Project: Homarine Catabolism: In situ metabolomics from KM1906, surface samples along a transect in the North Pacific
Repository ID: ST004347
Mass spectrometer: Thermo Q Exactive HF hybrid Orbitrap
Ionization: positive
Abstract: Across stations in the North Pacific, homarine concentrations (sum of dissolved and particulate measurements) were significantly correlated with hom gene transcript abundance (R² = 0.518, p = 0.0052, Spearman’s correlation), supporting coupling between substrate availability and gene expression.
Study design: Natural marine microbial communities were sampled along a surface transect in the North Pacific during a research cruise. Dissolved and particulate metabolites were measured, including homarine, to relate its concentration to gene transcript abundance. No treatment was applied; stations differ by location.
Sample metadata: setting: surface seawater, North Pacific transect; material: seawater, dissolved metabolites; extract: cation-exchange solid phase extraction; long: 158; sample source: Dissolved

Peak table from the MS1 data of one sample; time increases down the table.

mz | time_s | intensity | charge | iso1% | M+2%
158.097 | 317 | 1.5e4 | - | - | -
230.085 | 317 | 1.5e4 | - | - | -
285.200 | 318 | 6.2e4 | - | - | -
180.096 | 318 | 4.7e4 | - | - | -
277.922 | 318 | 3.7e4 | - | - | -
332.186 | 318 | 3.1e4 | - | - | -
427.108 | 318 | 2.8e4 | - | - | -
227.297 | 318 | 2.7e4 | - | - | -
111.067 | 318 | 2.3e4 | - | - | -
552.872 | 318 | 2.1e4 | - | - | -
148.039 | 318 | 2.0e4 | - | - | -
230.065 | 318 | 1.8e4 | - | - | -
194.997 | 318 | 1.8e4 | - | - | -
239.149 | 318 | 1.7e4 | - | - | -
425.267 | 318 | 1.7e4 | - | - | -
104.107 | 318 | 1.6e4 | - | - | -
240.232 | 318 | 1.6e4 | - | - | -
185.117 | 318 | 1.5e4 | - | - | -
536.166 | 319 | 3.1e4 | - | - | -
482.405 | 319 | 1.7e4 | - | - | -
273.254 | 319 | 1.6e4 | - | - | -
278.211 | 319 | 1.5e4 | - | - | -
132.066 | 320 | 3.8e4 | - | - | -
314.147 | 320 | 2.7e4 | - | - | -
198.149 | 320 | 2.0e4 | - | - | -
166.080 | 320 | 1.9e4 | - | - | -
97.051 | 320 | 1.8e4 | - | - | -
268.154 | 320 | 1.7e4 | - | - | -
120.056 | 321 | 2.3e4 | - | - | -
198.112 | 321 | 1.8e4 | - | - | -
91.051 | 322 | 2.3e4 | - | - | -
343.154 | 322 | 1.9e4 | - | - | -
214.984 | 322 | 1.6e4 | - | - | -
182.109 | 323 | 4.9e4 | - | - | -
133.084 | 323 | 4.2e4 | - | - | -
209.013 | 323 | 2.4e4 | - | - | -
129.091 | 323 | 2.2e4 | - | - | -
139.058 | 323 | 1.6e4 | - | - | -
204.066 | 323 | 1.5e4 | - | - | -
105.045 | 324 | 3.9e4 | - | - | -
141.509 | 324 | 3.3e4 | - | - | -
60.058 | 324 | 2.4e4 | - | - | -
143.107 | 324 | 2.3e4 | - | - | -
106.066 | 324 | 2.1e4 | - | - | -
165.139 | 324 | 2.1e4 | - | - | -
95.069 | 324 | 1.8e4 | - | - | -
680.481 | 324 | 2.7e4 | - | - | -
84.057 | 324 | 2.3e4 | - | - | -
208.181 | 324 | 2.2e4 | - | - | -
156.991 | 324 | 2.2e4 | - | - | -
319.055 | 325 | 4.8e4 | - | - | -
182.105 | 325 | 3.1e4 | - | - | -
139.112 | 325 | 2.0e4 | - | - | -
136.102 | 326 | 3.2e4 | - | - | -
199.169 | 327 | 3.8e4 | - | - | -
166.086 | 327 | 2.3e4 | - | - | -
334.310 | 327 | 1.9e4 | - | - | -
115.076 | 327 | 1.7e4 | - | - | -
360.181 | 328 | 2.7e4 | - | - | -
141.162 | 328 | 2.7e4 | - | - | -
144.087 | 329 | 3.3e4 | - | - | -
186.197 | 330 | 2.9e4 | - | - | -
160.023 | 330 | 2.3e4 | - | - | -
475.298 | 330 | 2.2e4 | - | - | -
226.053 | 331 | 4.7e4 | - | - | -
286.213 | 331 | 3.3e4 | - | - | -
198.128 | 331 | 2.8e4 | - | - | -
193.134 | 331 | 2.8e4 | - | - | -
60.058 | 331 | 2.4e4 | - | - | -
493.328 | 331 | 1.9e4 | - | - | -
134.090 | 332 | 7.8e4 | - | - | -
126.066 | 332 | 2.0e4 | - | - | -
226.160 | 333 | 5.7e4 | - | - | -
191.128 | 333 | 3.5e4 | - | - | -
139.058 | 333 | 2.8e4 | - | - | -
356.280 | 333 | 1.9e4 | - | - | -
185.154 | 333 | 1.9e4 | - | - | -
144.084 | 334 | 8.5e4 | - | - | -
354.099 | 334 | 6.8e4 | - | - | -
140.640 | 334 | 6.5e4 | - | - | -
60.065 | 334 | 6.3e4 | - | - | -
141.510 | 334 | 5.6e4 | - | - | -
244.264 | 334 | 3.3e4 | - | - | -
98.088 | 334 | 3.1e4 | - | - | -
104.107 | 334 | 2.4e4 | - | - | -
155.118 | 334 | 2.3e4 | - | - | -
114.105 | 334 | 2.2e4 | - | - | -
166.080 | 334 | 2.2e4 | - | - | -
66.035 | 334 | 2.4e4 | - | - | -
68.050 | 334 | 2.3e4 | - | - | -
120.067 | 334 | 1.9e4 | - | - | -
150.027 | 335 | 2.6e4 | - | - | -
151.091 | 336 | 4.4e4 | - | - | -
75.094 | 336 | 3.3e4 | - | - | -
355.369 | 336 | 3.0e4 | - | - | -
198.185 | 336 | 2.2e4 | - | - | -
246.243 | 336 | 2.1e4 | - | - | -
188.128 | 337 | 2.8e4 | - | - | -
268.154 | 337 | 2.5e4 | - | - | -
136.102 | 337 | 2.3e4 | - | - | -
111.081 | 337 | 2.1e4 | - | - | -
98.072 | 338 | 8.4e4 | - | - | -
227.295 | 338 | 3.9e4 | - | - | -
84.058 | 338 | 3.7e4 | - | - | -
141.113 | 339 | 8.4e4 | - | - | -
358.201 | 339 | 5.9e4 | - | - | -
140.143 | 339 | 3.1e4 | - | - | -
78.035 | 339 | 2.6e4 | - | - | -
178.123 | 339 | 2.3e4 | - | - | -
218.937 | 339 | 2.2e4 | - | - | -
141.198 | 339 | 2.1e4 | - | - | -
154.050 | 340 | 2.5e4 | - | - | -
493.328 | 340 | 2.3e4 | - | - | -
136.103 | 340 | 2.1e4 | - | - | -
141.510 | 341 | 4.4e4 | - | - | -
96.077 | 341 | 4.0e4 | - | - | -
131.082 | 341 | 3.3e4 | - | - | -
185.165 | 342 | 2.8e4 | - | - | -
108.045 | 342 | 2.7e4 | - | - | -
126.055 | 342 | 2.0e4 | - | - | -
143.081 | 343 | 6.5e4 | - | - | -
186.149 | 343 | 2.8e4 | - | - | -
115.076 | 343 | 2.3e4 | - | - | -
151.097 | 343 | 2.2e4 | - | - | -
119.061 | 344 | 5.6e4 | - | - | -
97.051 | 344 | 2.5e4 | - | - | -
116.127 | 344 | 3.9e4 | - | - | -
181.122 | 344 | 3.0e4 | - | - | -
198.185 | 344 | 2.6e4 | - | - | -
71.050 | 344 | 2.5e4 | - | - | -
95.070 | 345 | 1.9e4 | - | - | -
215.089 | 346 | 3.3e4 | - | - | -
110.072 | 346 | 3.1e4 | - | - | -
399.891 | 346 | 2.1e4 | - | - | -
382.877 | 346 | 2.1e4 | - | - | -
127.050 | 347 | 4.1e4 | - | - | -
140.107 | 347 | 3.0e4 | - | - | -
136.112 | 347 | 2.3e4 | - | - | -
183.149 | 347 | 2.1e4 | - | - | -
371.327 | 347 | 1.9e4 | - | - | -
213.094 | 347 | 1.7e4 | - | - | -
227.291 | 348 | 3.4e4 | - | - | -
167.107 | 348 | 2.9e4 | - | - | -
186.185 | 348 | 2.7e4 | - | - | -
219.048 | 348 | 2.4e4 | - | - | -
138.066 | 349 | 3.5e4 | - | - | -
388.212 | 349 | 3.2e4 | - | - | -
180.102 | 349 | 1.9e4 | - | - | -
88.022 | 349 | 1.7e4 | - | - | -
101.108 | 350 | 3.1e4 | - | - | -
137.107 | 350 | 2.7e4 | - | - | -
124.039 | 350 | 2.4e4 | - | - | -
128.107 | 350 | 2.3e4 | - | - | -
113.060 | 350 | 2.0e4 | - | - | -
428.275 | 350 | 1.8e4 | - | - | -
173.130 | 351 | 3.1e4 | - | - | -
166.086 | 351 | 2.7e4 | - | - | -
213.160 | 351 | 2.3e4 | - | - | -
208.170 | 351 | 2.1e4 | - | - | -
113.079 | 351 | 2.0e4 | - | - | -
537.166 | 351 | 1.6e4 | - | - | -
398.374 | 352 | 3.4e4 | - | - | -
127.125 | 353 | 3.0e4 | - | - | -
302.306 | 354 | 2.5e4 | - | - | -
114.105 | 354 | 2.4e4 | - | - | -
680.481 | 354 | 2.2e4 | - | - | -
117.103 | 354 | 2.1e4 | - | - | -
182.118 | 354 | 2.0e4 | - | - | -
104.038 | 354 | 1.8e4 | - | - | -
102.067 | 355 | 4.9e4 | - | - | -
275.278 | 355 | 1.9e4 | - | - | -
306.181 | 355 | 1.7e4 | - | - | -
121.072 | 356 | 3.5e4 | - | - | -
357.098 | 356 | 3.4e4 | - | - | -
262.144 | 356 | 2.9e4 | - | - | -
438.379 | 356 | 2.2e4 | - | - | -
273.254 | 356 | 2.1e4 | - | - | -
274.122 | 356 | 1.9e4 | - | - | -
170.118 | 356 | 1.9e4 | - | - | -
138.091 | 356 | 1.9e4 | - | - | -
127.112 | 356 | 1.7e4 | - | - | -
128.071 | 356 | 1.5e4 | - | - | -
213.185 | 356 | 1.5e4 | - | - | -
286.213 | 357 | 2.3e4 | - | - | -
105.070 | 357 | 2.0e4 | - | - | -
256.059 | 357 | 1.6e4 | - | - | -
170.154 | 358 | 2.2e4 | - | - | -
136.076 | 358 | 2.1e4 | - | - | -
126.092 | 359 | 1.6e4 | - | - | -
297.041 | 359 | 1.6e4 | - | - | -
227.294 | 359 | 1.5e4 | - | - | -
141.113 | 360 | 7.6e4 | - | - | -
133.105 | 360 | 2.6e4 | - | - | -
210.029 | 360 | 1.5e4 | - | - | -
339.088 | 361 | 2.1e4 | - | - | -
171.102 | 362 | 1.7e4 | - | - | -
185.154 | 362 | 1.6e4 | - | - | -
262.125 | 362 | 1.5e4 | - | - | -
146.081 | 362 | 1.5e4 | - | - | -
355.935 | 362 | 1.5e4 | - | - | -
